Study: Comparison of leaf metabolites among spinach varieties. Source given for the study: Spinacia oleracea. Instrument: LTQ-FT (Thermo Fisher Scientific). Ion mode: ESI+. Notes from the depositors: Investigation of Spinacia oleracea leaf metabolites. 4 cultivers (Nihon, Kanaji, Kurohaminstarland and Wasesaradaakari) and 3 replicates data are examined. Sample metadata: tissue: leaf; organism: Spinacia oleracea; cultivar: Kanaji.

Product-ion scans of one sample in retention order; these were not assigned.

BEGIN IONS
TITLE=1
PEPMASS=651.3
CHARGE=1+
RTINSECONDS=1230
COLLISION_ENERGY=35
406.7 8
443.2 12
457.1 40
474.9 31
489.1 16
533.4 16
539.2 10
553.7 9
581.3 17
584.5 29
618.7 30
619.4 20
629.3 10
630.3 14
631.5 20
633.1 100
635.5 14
641.7 8
END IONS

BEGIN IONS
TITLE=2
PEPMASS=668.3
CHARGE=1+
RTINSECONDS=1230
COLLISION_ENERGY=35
191.2 22
209.2 33
231.1 11
248.8 12
302.5 8
339.2 7
389.1 18
407.1 25
421.0 12
424.7 15
438.9 15
456.6 10
474.2 9
509.3 18
622.2 7
632.2 9
633.0 100
650.3 57
END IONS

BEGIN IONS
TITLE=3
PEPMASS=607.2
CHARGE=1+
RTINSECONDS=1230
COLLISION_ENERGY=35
363.2 9
395.3 100
396.4 5
END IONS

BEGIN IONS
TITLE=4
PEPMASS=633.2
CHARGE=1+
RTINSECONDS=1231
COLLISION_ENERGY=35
191.3 6
209.2 100
389.4 3
595.8 3
597.2 4
615.1 14
618.0 6
END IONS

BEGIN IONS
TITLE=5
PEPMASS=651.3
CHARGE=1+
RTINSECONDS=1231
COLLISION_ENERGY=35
355.7 14
399.1 23
424.6 59
439.2 20
457.2 95
462.2 21
475.0 59
489.4 32
502.8 22
543.4 21
553.7 14
571.2 15
607.2 31
613.8 36
615.1 30
619.2 83
633.1 100
636.5 22
END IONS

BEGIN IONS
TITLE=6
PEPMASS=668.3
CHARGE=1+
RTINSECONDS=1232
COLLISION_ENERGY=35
191.2 24
209.3 19
231.0 25
248.8 11
272.9 8
285.1 9
353.1 11
389.0 18
407.0 31
424.7 30
438.8 17
439.4 8
456.9 30
509.1 7
632.2 11
633.0 100
649.7 13
650.3 70
END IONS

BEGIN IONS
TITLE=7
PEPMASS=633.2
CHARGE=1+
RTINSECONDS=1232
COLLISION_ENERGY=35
191.3 7
209.3 100
389.2 4
457.2 3
536.2 4
601.3 4
603.7 4
615.1 12
622.9 12
END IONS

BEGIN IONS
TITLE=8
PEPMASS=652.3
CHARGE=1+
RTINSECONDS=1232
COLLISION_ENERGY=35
213.1 16
241.2 23
277.2 37
279.2 24
325.4 10
414.8 11
424.2 20
426.1 12
458.1 10
505.1 100
512.1 16
559.6 18
587.8 10
616.1 10
620.2 29
620.9 13
634.0 70
635.1 20
END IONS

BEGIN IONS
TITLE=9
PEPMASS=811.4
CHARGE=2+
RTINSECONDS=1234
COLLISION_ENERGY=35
666.2 11
666.9 4
679.8 11
680.5 42
681.4 3
722.9 13
728.5 4
736.9 100
788.3 14
789.1 7
793.5 9
995.5 4
1065.4 4
1066.4 7
1164.5 6
1165.5 15
1166.5 4
1222.6 6
END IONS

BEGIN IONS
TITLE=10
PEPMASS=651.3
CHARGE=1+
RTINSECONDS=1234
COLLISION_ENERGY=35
301.1 12
343.1 11
406.9 24
429.3 15
456.9 52
462.9 14
468.3 11
512.0 16
518.3 49
522.0 19
578.5 15
592.1 43
618.8 80
624.1 47
625.8 29
633.0 100
633.7 62
637.5 47
END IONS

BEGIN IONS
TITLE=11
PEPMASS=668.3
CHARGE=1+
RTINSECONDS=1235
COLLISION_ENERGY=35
191.0 16
209.3 32
231.1 12
248.9 14
371.0 17
388.8 43
407.0 30
421.0 10
424.9 37
438.9 29
456.9 30
475.1 11
580.0 11
623.9 9
632.0 32
633.0 100
650.1 82
650.8 14
END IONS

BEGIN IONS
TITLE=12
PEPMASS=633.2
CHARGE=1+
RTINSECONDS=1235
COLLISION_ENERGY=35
191.0 12
209.2 100
470.9 5
477.1 12
513.4 4
535.4 6
576.4 11
589.6 4
591.1 3
593.7 7
597.4 15
601.4 8
603.4 9
606.8 17
615.2 24
616.2 3
618.4 14
622.8 17
END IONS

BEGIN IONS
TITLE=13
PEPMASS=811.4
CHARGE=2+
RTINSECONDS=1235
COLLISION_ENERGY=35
665.7 4
666.4 14
680.2 50
680.9 15
722.9 17
727.7 4
736.8 100
737.5 36
788.5 21
793.5 6
1065.5 5
1066.5 6
1164.4 12
1165.6 17
1166.6 5
1221.8 5
1222.6 7
1223.6 3
END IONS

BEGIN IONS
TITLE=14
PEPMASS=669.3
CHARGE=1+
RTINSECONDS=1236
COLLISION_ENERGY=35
191.2 11
229.3 7
331.2 22
390.1 8
396.3 8
407.0 13
475.1 8
489.1 9
506.5 20
507.1 100
537.3 7
571.5 12
579.7 10
602.9 15
634.0 18
644.3 9
650.8 21
651.5 13
END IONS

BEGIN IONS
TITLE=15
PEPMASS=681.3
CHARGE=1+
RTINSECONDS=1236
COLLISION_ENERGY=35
248.1 15
249.3 23
283.2 13
308.3 19
371.9 100
373.1 45
374.2 38
494.1 14
511.8 19
551.0 11
552.1 24
571.3 17
606.1 19
637.2 18
649.3 12
652.9 16
653.5 24
663.3 22
END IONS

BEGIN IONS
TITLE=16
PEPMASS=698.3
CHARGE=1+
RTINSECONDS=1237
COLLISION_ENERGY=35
250.2 6
325.1 17
342.9 19
349.3 5
427.2 7
483.0 8
494.3 9
501.1 23
518.7 100
536.4 4
558.6 6
593.0 6
599.1 6
624.1 7
663.3 35
677.8 12
680.2 23
681.3 5
END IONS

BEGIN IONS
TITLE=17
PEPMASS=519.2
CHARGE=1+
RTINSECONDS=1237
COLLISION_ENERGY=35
169.3 4
189.5 5
209.1 4
215.3 6
233.0 7
251.2 24
269.1 8
289.3 4
307.2 12
325.2 80
343.2 100
367.2 9
421.1 8
426.9 6
438.1 12
465.1 7
483.0 12
501.2 51
END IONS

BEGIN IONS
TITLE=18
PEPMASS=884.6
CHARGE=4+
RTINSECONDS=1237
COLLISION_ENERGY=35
812.6 26
813.7 26
852.2 31
856.6 35
859.9 26
869.0 43
1065.8 29
1071.7 56
1082.5 25
1086.4 31
1090.0 32
1091.2 33
1104.0 31
1118.6 57
1131.1 100
1136.5 58
1141.7 44
1147.3 30
END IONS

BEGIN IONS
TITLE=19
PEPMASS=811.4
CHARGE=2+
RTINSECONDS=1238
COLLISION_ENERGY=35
308.2 4
666.2 16
666.9 4
679.9 23
680.5 46
723.0 12
736.8 100
737.4 30
788.4 23
789.2 5
793.7 10
995.5 4
1066.5 8
1164.5 7
1165.5 19
1166.6 6
1222.6 7
1223.7 3
END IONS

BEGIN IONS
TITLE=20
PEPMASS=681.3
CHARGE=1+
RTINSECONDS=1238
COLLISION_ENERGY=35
206.1 13
248.2 42
249.2 10
362.2 11
372.0 100
373.2 78
374.1 76
397.7 13
416.1 16
534.4 11
552.0 21
601.7 14
606.1 39
630.6 17
637.1 11
662.6 10
663.4 29
667.3 11
END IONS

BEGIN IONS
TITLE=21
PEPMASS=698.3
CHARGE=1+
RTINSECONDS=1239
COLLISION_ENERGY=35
205.1 8
215.1 11
233.1 11
307.3 8
325.2 35
342.7 41
343.3 21
419.4 5
427.0 14
500.8 11
501.4 32
517.9 18
518.6 100
519.3 16
522.3 15
576.5 8
623.1 5
680.1 15
END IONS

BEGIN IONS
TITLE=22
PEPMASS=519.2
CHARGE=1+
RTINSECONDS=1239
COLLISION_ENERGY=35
159.1 3
205.3 4
209.1 5
215.2 3
233.2 9
251.2 26
307.2 7
325.1 74
343.3 100
367.0 13
427.2 4
438.1 4
465.2 5
483.1 13
501.1 42
END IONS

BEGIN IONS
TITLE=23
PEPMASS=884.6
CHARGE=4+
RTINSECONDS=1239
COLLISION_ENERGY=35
849.3 22
868.6 28
1065.6 23
1071.4 22
1076.5 21
1082.2 27
1086.5 26
1091.3 62
1098.1 26
1121.4 24
1124.6 24
1127.0 34
1130.4 100
1135.4 22
1136.6 48
1140.9 21
1141.6 26
1146.7 39
END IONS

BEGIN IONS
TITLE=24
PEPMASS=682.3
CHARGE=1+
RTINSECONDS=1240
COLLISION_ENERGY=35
249.4 58
344.2 52
372.2 70
373.2 65
421.1 48
450.1 35
470.3 34
499.8 28
511.1 58
512.1 28
553.1 100
566.8 51
577.2 41
607.0 72
609.9 45
611.8 36
626.3 62
664.3 64
END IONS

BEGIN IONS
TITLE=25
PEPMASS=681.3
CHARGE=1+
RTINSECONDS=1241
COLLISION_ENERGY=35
233.1 5
248.2 32
249.1 8
372.0 100
373.4 27
374.1 44
378.1 5
433.4 10
488.3 6
534.3 9
535.4 9
551.3 11
551.9 60
596.8 7
606.2 13
637.3 5
663.2 16
664.0 12
END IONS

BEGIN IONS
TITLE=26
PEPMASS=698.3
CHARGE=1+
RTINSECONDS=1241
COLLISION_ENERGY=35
233.0 3
325.0 15
325.6 4
342.8 29
381.3 4
427.2 6
500.8 31
501.4 13
517.5 5
518.7 100
662.3 5
680.3 8
END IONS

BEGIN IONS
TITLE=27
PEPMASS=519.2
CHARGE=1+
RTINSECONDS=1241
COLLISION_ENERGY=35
187.3 4
215.3 3
233.0 6
251.1 17
269.0 5
307.3 7
324.5 6
325.2 48
343.1 100
344.3 5
367.2 14
427.0 3
453.2 5
465.1 3
483.2 5
500.5 5
501.2 49
END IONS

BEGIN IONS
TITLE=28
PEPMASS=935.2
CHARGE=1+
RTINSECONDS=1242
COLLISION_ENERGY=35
311.5 14
395.4 83
420.3 35
565.4 21
572.4 37
683.2 27
713.5 19
765.8 36
803.4 21
804.0 71
819.3 53
829.7 50
830.3 18
854.5 100
917.2 30
921.4 84
END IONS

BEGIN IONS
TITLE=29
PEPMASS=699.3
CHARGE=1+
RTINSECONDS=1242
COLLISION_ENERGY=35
239.3 13
269.1 17
325.3 62
326.3 32
343.3 33
344.0 29
423.2 12
428.0 14
484.2 14
502.4 22
518.7 79
519.8 100
526.4 13
591.8 15
637.9 45
680.9 61
682.2 19
682.8 18
END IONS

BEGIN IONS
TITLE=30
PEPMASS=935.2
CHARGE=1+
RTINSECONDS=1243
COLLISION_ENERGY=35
309.2 14
375.3 11
465.3 15
495.3 31
510.9 5
512.7 20
603.1 21
606.9 29
644.7 7
685.2 13
773.3 33
872.9 100
900.2 14
918.7 7
END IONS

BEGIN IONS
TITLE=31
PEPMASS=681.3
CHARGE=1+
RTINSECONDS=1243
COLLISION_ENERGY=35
217.1 15
248.2 24
260.2 14
310.8 22
372.0 100
373.1 29
374.0 67
425.4 17
430.2 15
433.2 23
552.0 42
587.2 20
591.5 17
598.5 17
606.1 16
607.5 18
615.2 18
663.2 49
END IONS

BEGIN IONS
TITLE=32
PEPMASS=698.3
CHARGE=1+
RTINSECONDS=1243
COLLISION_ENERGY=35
233.1 7
251.1 3
325.1 16
342.7 20
343.4 4
483.1 6
501.0 39
517.7 11
518.7 100
662.8 5
680.1 6
END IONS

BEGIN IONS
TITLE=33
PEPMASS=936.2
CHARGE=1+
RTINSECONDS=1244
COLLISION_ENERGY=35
376.2 10
397.5 9
466.2 100
536.2 21
612.1 8
614.1 13
642.3 7
738.3 12
807.3 17
825.5 12
917.6 28
918.5 29
920.4 47
END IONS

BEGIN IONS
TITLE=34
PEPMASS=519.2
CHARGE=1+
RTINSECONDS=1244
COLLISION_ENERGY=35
173.3 8
251.1 31
305.1 9
307.0 20
325.1 73
343.3 100
344.3 20
367.1 11
373.0 9
427.1 14
429.0 12
456.2 8
458.9 8
465.4 10
483.1 18
488.2 14
497.1 16
501.1 89
END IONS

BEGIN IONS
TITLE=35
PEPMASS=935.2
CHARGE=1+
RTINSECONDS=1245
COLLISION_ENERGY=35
333.2 13
347.2 26
375.3 70
446.9 22
474.2 48
560.0 49
631.6 100
638.7 51
672.9 11
719.0 78
766.6 8
773.0 17
815.4 32
821.2 23
887.1 54
917.3 19
END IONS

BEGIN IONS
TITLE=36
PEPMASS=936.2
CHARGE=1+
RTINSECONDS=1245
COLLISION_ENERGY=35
332.3 51
350.1 13
354.2 22
376.3 28
434.0 74
465.4 15
493.0 63
512.4 80
652.1 24
653.2 31
700.5 14
731.1 7
771.2 43
774.3 8
804.3 75
918.7 100
END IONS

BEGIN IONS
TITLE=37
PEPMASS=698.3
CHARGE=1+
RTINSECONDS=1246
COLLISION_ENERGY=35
232.9 9
325.0 27
342.8 53
375.4 7
406.8 8
427.2 10
432.3 20
483.0 9
487.2 8
501.0 44
502.1 11
505.7 14
518.7 100
662.5 9
663.1 7
680.3 23
683.1 9
689.4 11
END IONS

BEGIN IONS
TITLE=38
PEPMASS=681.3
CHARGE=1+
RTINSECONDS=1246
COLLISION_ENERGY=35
321.2 26
372.2 37
374.2 32
449.2 42
449.8 20
487.1 20
487.8 27
506.2 60
515.1 39
518.8 24
519.6 17
542.5 25
552.0 45
620.1 23
631.7 19
637.0 39
638.2 63
663.3 100
END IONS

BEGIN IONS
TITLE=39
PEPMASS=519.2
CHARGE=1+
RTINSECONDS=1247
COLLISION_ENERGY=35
154.1 22
155.0 20
307.0 31
325.1 90
343.3 100
344.2 76
378.2 29
402.6 29
473.2 23
483.3 28
485.6 22
487.3 38
489.3 31
494.3 62
501.0 77
501.8 27
503.7 21
509.8 51
END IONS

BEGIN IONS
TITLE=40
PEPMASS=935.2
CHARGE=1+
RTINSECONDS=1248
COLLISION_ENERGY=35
426.7 34
451.8 27
467.4 70
501.0 46
687.0 13
708.3 92
720.8 46
747.9 41
763.5 32
773.6 23
802.6 54
816.1 18
847.4 62
873.4 18
878.9 88
887.2 34
895.5 100
END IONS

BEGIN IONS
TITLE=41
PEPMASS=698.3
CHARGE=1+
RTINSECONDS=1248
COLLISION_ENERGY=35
325.0 8
325.6 6
342.7 7
364.4 6
366.2 6
436.8 7
500.8 31
504.6 7
518.7 100
560.4 10
598.7 8
611.6 8
639.7 13
662.0 10
666.5 7
680.3 39
681.2 8
686.2 7
END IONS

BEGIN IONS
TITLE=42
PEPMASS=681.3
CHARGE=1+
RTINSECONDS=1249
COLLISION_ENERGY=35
372.2 30
373.1 37
374.3 21
443.1 23
449.6 38
487.0 24
505.3 21
506.6 54
515.2 57
551.5 22
576.4 33
589.1 33
619.6 26
636.0 69
637.2 59
637.9 21
649.6 25
663.3 100
END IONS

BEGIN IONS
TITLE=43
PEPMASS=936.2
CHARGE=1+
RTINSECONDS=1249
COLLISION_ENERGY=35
334.2 100
353.2 43
506.5 14
640.1 32
725.3 55
783.2 66
784.5 34
919.6 27
END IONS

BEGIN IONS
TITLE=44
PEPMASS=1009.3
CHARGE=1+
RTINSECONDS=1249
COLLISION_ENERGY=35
395.9 27
486.1 37
625.1 15
664.2 36
711.6 12
713.2 11
776.4 32
787.1 35
828.3 100
847.5 13
910.9 30
991.5 15
END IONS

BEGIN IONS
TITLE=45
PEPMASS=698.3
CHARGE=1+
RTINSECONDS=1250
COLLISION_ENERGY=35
251.0 8
325.3 24
342.7 13
343.3 10
360.4 15
484.8 10
500.6 19
501.2 53
504.2 9
518.8 100
521.2 11
525.5 16
536.2 8
598.6 20
613.4 9
659.1 8
663.2 17
680.4 37
END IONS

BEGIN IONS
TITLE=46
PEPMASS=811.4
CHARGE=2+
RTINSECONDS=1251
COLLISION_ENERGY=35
666.3 16
680.2 57
681.0 14
722.8 15
723.6 5
728.4 4
736.8 100
737.5 33
788.4 20
793.6 9
995.5 4
1065.6 4
1066.5 7
1164.6 9
1165.6 18
1166.6 7
1221.5 3
1222.5 10
END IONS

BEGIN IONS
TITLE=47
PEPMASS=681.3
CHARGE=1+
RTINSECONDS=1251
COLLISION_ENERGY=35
260.3 30
321.1 30
398.8 33
421.1 39
433.2 25
501.3 77
502.4 45
515.2 26
547.2 44
605.5 19
611.5 23
619.6 31
627.3 24
633.8 64
637.1 60
649.2 25
663.0 100
667.3 20
END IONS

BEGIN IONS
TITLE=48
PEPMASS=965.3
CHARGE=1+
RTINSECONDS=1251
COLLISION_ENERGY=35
330.3 38
465.2 26
659.2 9
803.5 82
811.9 52
821.1 100
847.4 83
870.1 23
881.2 7
933.9 8
946.7 13
END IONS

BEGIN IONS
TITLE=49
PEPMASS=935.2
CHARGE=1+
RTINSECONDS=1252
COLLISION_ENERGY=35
315.3 8
430.1 25
511.2 28
636.2 16
652.2 32
675.4 11
754.9 6
772.8 8
815.6 16
820.8 10
825.1 15
847.8 100
852.9 8
875.5 14
888.2 32
890.3 25
895.1 78
916.9 87
END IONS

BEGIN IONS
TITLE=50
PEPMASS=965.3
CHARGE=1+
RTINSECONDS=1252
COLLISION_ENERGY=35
284.4 20
375.2 12
465.1 58
467.3 25
531.3 70
555.2 14
639.2 7
668.5 17
772.6 7
785.4 89
821.4 40
921.3 38
943.9 100
END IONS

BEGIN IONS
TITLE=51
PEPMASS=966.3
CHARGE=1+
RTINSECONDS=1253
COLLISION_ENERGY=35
291.3 5
299.3 40
332.5 9
339.8 59
466.2 10
559.1 8
586.2 35
742.0 26
749.7 18
768.1 27
790.5 6
833.3 15
852.9 15
911.5 100
922.0 17
934.4 17
945.7 31
948.7 22
END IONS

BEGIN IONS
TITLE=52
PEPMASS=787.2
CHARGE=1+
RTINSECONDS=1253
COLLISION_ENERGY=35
331.1 100
493.0 17
565.6 4
624.7 4
654.9 21
691.4 4
737.6 5
747.1 5
771.6 11
773.9 9
END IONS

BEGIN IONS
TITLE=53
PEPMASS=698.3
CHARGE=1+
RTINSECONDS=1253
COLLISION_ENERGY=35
251.3 18
325.3 17
458.3 16
501.1 60
517.9 15
518.7 100
519.7 23
521.4 18
522.2 19
523.3 19
527.0 16
531.6 25
536.1 19
570.4 23
575.3 23
662.2 28
668.1 32
680.4 46
END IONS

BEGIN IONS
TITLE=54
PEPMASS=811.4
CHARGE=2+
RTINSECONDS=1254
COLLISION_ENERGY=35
666.5 17
680.2 51
680.9 19
723.0 14
727.8 8
728.5 5
736.7 100
737.4 43
788.4 23
793.2 4
794.0 10
994.4 4
995.5 5
1066.5 8
1164.5 9
1165.5 23
1166.6 8
1222.5 11
END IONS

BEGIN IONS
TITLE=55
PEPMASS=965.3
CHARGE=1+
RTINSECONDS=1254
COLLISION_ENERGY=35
339.5 19
375.3 12
693.4 9
695.5 16
717.3 46
930.4 36
932.7 21
935.1 100
END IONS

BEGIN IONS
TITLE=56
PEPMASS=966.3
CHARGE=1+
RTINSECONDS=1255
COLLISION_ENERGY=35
292.9 13
339.4 26
376.1 17
392.4 39
473.5 23
530.4 45
560.3 20
696.4 56
740.9 23
744.5 18
753.2 41
778.8 18
805.9 100
948.4 83
949.3 57
965.9 43
END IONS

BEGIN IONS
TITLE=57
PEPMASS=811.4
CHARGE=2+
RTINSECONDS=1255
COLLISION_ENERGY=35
666.2 12
667.0 4
680.4 64
681.5 4
722.8 12
723.5 6
728.1 6
736.3 16
737.0 100
737.9 4
788.3 17
789.0 8
793.5 10
1066.5 6
1164.5 9
1165.6 18
1166.6 4
1222.5 6
END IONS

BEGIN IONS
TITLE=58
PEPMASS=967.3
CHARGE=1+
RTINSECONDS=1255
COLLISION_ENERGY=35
382.0 19
480.1 10
628.0 100
723.7 81
729.6 93
862.7 92
917.1 47
923.2 37
948.4 52
END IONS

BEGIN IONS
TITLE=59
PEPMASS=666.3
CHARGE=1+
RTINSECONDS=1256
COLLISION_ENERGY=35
276.9 13
279.2 15
302.7 16
407.0 13
424.6 27
428.2 25
472.7 42
484.4 13
487.1 28
490.5 15
524.2 13
530.0 22
547.8 40
553.2 21
588.9 23
619.6 21
630.5 100
648.7 23
END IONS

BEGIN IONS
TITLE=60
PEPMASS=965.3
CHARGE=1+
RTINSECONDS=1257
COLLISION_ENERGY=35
338.3 6
338.9 18
465.1 42
521.4 41
761.3 37
822.6 40
846.3 28
932.6 100
END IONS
